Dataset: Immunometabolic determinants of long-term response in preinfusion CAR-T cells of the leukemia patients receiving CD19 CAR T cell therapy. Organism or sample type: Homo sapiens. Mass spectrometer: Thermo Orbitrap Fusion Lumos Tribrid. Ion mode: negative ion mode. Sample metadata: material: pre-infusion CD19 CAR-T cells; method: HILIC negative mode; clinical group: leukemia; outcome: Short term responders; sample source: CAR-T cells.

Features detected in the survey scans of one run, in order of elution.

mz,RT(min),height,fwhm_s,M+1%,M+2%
115.0401,9.37,2.0e5,20,-,-
195.0313,9.37,3.5e4,6,-,-
402.9951,9.38,1.1e5,13,-,-
131.0351,9.38,6.6e4,7,-,-
98.9739,9.38,5.2e4,23,-,-
201.6862,9.38,4.1e4,2,-,-
202.0473,9.38,4.1e4,6,-,-
129.0558,9.39,1.5e5,6,-,-
117.0194,9.40,2.4e5,5,-,-
140.0119,9.41,2.1e5,18,-,-
338.0665,9.41,7.8e4,4,-,-
101.0245,9.43,1.5e5,29,-,-
298.8773,9.43,3.1e4,23,-,-
289.1154,9.44,4.0e4,4,-,-
202.0581,9.44,8.6e4,6,-,-
96.9761,9.44,6.4e4,13,-,-
455.0809,9.44,5.8e4,11,-,-
212.9104,9.45,5.1e4,142,-,-
314.8802,9.46,5.8e4,13,-,-
280.9209,9.46,3.0e4,34,-,-
202.0899,9.47,2.9e5,13,-,-
96.9724,9.47,1.2e5,7,-,-
202.4747,9.47,6.2e4,6,-,-
376.0301,9.47,5.1e4,5,-,-
554.8228,9.47,4.7e4,20,-,-
195.0494,9.48,1.2e5,3,-,-
78.9608,9.48,8.8e4,4,-,-
191.0280,9.48,8.7e4,10,-,-
154.0624,9.48,4.0e4,39,-,-
131.0350,9.49,6.6e4,6,-,-
299.9580,9.49,4.2e4,47,-,-
252.9243,9.50,1.4e5,21,-,-
191.0242,9.50,7.6e4,3,-,-
576.8051,9.50,3.5e4,20,-,-
238.9106,9.51,6.2e4,22,-,-
131.0350,9.52,6.2e4,3,-,-
202.4724,9.52,4.3e4,5,-,-
121.0296,9.52,1.8e5,6,-,-
234.9138,9.52,1.6e5,21,-,-
298.9316,9.52,9.9e4,22,-,-
358.8696,9.52,4.1e4,20,-,-
286.9451,9.52,3.9e4,20,-,-
292.9458,9.52,3.6e4,47,-,-
376.8547,9.52,3.4e4,21,-,-
256.8956,9.52,3.3e4,23,-,-
604.0707,9.52,3.2e4,2,-,-
257.9472,9.52,2.9e4,20,-,-
91.0302,9.53,1.4e5,3,-,-
195.0363,9.53,7.2e4,10,-,-
191.0118,9.53,5.1e4,12,-,-
233.9243,9.53,4.4e4,58,-,-
368.8248,9.53,4.1e4,22,-,-
310.9023,9.53,4.0e4,30,-,-
258.9500,9.53,3.5e4,22,-,-
314.9277,9.54,3.5e4,23,-,-
260.8924,9.54,3.1e4,22,-,-
303.9829,9.55,2.8e4,42,-,-
232.9247,9.56,2.9e5,58,-,-
121.0296,9.56,1.9e5,10,-,-
191.0097,9.56,4.9e4,13,-,-
263.9398,9.56,4.7e4,25,-,-
338.8988,9.56,4.1e4,23,-,-
201.3521,9.56,2.7e4,41,-,-
154.9284,9.56,2.6e4,24,-,-
116.0255,9.58,1.8e5,16,9,-
202.0608,9.58,1.2e5,17,-,-
201.6866,9.59,3.7e4,13,-,-
117.0194,9.60,2.7e5,16,-,-
91.0302,9.61,1.4e5,6,-,-
129.0558,9.61,1.6e5,9,-,-
234.9214,9.61,3.9e4,44,-,-
450.8294,9.61,3.3e4,20,-,-
425.0809,9.61,2.9e4,4,-,-
95.0252,9.62,1.5e5,9,-,-
334.8731,9.62,7.2e4,21,-,-
330.8698,9.63,5.4e4,22,-,-
96.9726,9.64,9.0e4,3,-,-
292.8916,9.64,6.9e4,29,-,-
96.9761,9.66,5.8e4,5,-,-
274.9053,9.67,3.8e4,35,-,-
260.9757,9.68,8.0e4,23,-,-
282.9578,9.68,3.4e4,21,-,-
91.0302,9.69,1.5e5,3,-,-
231.9784,9.71,8.3e4,141,-,-
256.9611,9.71,7.9e4,56,-,-
434.8517,9.71,5.7e4,14,-,-
412.8699,9.71,4.7e4,9,-,-
121.0295,9.72,2.0e5,4,-,-
336.8750,9.72,3.4e4,22,-,-
94.9807,9.73,1.3e5,8,-,-
396.8957,9.73,3.4e4,26,-,-
263.9498,9.73,2.7e4,9,-,-
202.0993,9.74,8.4e4,4,-,-
314.8931,9.74,7.7e4,19,-,-
202.0563,9.74,6.1e4,14,-,-
202.0612,9.75,1.1e5,10,-,-
174.9545,9.75,3.7e4,49,-,-
178.9602,9.76,2.3e5,22,-,-
202.0886,9.76,2.2e5,10,-,-
124.1219,9.76,2.0e5,3,-,-
